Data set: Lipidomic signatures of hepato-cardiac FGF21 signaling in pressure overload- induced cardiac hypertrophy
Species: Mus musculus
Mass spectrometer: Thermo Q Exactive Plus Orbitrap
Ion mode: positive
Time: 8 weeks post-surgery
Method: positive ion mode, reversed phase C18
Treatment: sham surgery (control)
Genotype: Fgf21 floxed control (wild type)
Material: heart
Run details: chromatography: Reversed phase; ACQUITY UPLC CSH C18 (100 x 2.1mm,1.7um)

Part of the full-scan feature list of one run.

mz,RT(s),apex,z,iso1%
266.139,475,4.5e5,-,-
277.155,475,4.4e5,-,-
396.332,475,4.2e5,-,-
233.129,475,4.0e5,-,-
238.107,475,3.9e5,-,-
243.186,475,3.6e5,-,-
748.543,477,6.9e5,-,-
293.216,477,6.1e5,-,-
311.196,477,5.5e5,-,-
281.222,477,5.0e5,-,-
340.394,477,4.5e5,-,-
314.223,477,4.3e5,-,-
176.071,479,4.7e5,-,-
289.202,479,4.3e5,-,-
187.123,480,4.9e5,-,-
256.191,480,4.1e5,-,-
822.601,482,1.1e6,-,-
162.091,482,5.1e5,-,-
189.102,482,3.7e5,-,-
317.233,482,3.7e5,-,-
730.540,484,8.4e5,-,-
987.750,484,5.2e5,-,-
213.168,484,5.0e5,-,-
178.086,484,3.8e5,-,-
183.157,484,3.7e5,-,-
798.601,486,7.7e5,-,-
222.168,486,6.2e5,-,-
818.640,486,5.2e5,-,-
1012.744,486,4.2e5,-,-
163.087,486,4.1e5,-,-
820.621,490,7.8e5,-,-
784.587,490,4.4e5,-,-
180.113,490,4.3e5,-,-
245.194,490,3.8e5,-,-
814.535,492,9.1e5,1,55
287.212,492,4.8e5,-,-
702.623,492,4.5e5,-,-
868.653,494,4.5e5,-,-
759.575,494,4.0e5,-,-
907.631,496,9.9e5,-,-
